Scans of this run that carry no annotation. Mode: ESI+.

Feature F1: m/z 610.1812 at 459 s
221.0846: 77
263.2372: 24
266.9988: 73
281.0514: 91
311.2578: 154
313.2739: 411
337.2731: 353
339.2886: 178
355.0691: 494
400.9850: 48
415.0370: 42
489.0569: 20
575.5014: 881
577.1288: 22
593.5131: 53
610.1812: 1000

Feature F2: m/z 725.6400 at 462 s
59.0635: 107
362.2858: 5
497.2812: 26
542.4857: 57
552.3501: 14
608.3892: 19
652.4181: 11
663.4881: 22
664.4486: 22
665.4614: 57
665.4888: 7
666.4813: 33
666.5092: 11
725.6339: 1000

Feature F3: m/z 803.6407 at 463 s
184.0735: 160
185.0771: 10
622.6113: 16
623.6096: 68
623.6534: 10
640.5800: 10
640.6143: 40
641.5261: 12
641.6225: 187
743.5210: 9
745.5724: 19
745.6050: 30
759.5297: 9
760.5308: 17
760.5629: 15
773.6636: 9
784.5766: 9
795.6201: 33
796.5976: 9
796.6429: 25
799.6552: 15
803.6463: 1000

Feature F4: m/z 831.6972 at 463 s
184.0735: 307
772.6040: 24
773.6461: 773
831.6926: 1000

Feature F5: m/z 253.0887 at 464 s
59.0636: 392
88.9377: 25
114.9527: 25
116.9684: 655
134.9795: 48
152.9904: 21
195.0368: 1000
253.0917: 87

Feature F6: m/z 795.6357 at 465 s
184.0726: 23
612.5645: 115
736.5569: 228
760.5976: 5
795.6283: 1000

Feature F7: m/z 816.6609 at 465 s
184.0733: 614
185.0760: 114
186.0779: 46
757.5076: 27
758.5659: 1000

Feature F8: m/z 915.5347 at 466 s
59.0627: 48
195.0350: 101
253.0885: 335
721.5029: 1000
857.4739: 68
857.6281: 27
857.6565: 21

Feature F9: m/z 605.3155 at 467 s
147.1169: 10
159.0822: 10
213.1627: 15
215.1413: 21
217.0173: 293
223.0520: 39
241.0677: 10
243.1734: 9
271.2076: 35
279.1145: 145
281.1275: 10
297.1238: 17
335.1732: 90
343.0917: 18
353.1882: 7
361.0958: 11
411.0456: 266
493.1873: 21
524.9781: 9
549.2530: 21
587.0526: 17
605.3117: 1000

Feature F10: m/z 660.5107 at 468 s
117.0364: 51
199.1161: 29
203.1797: 34
269.2270: 48
285.1682: 43
287.2357: 103
313.2732: 160
337.2734: 75
339.2898: 639
341.3067: 21
361.2745: 128
363.2930: 22
409.3398: 21
483.3849: 1000
625.4925: 626
643.4730: 94
643.5251: 308

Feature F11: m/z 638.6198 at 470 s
59.0623: 22
283.2629: 38
311.2959: 26
337.2730: 61
338.2769: 143
339.2841: 175
340.2925: 172
341.2942: 105
602.5072: 40
603.5226: 1000
621.5344: 189

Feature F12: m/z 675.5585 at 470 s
59.0595: 40
184.0728: 1000

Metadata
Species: Homo sapiens
Material: fasted plasma
Clinical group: healthy control
Method: positive mode QTOF
Data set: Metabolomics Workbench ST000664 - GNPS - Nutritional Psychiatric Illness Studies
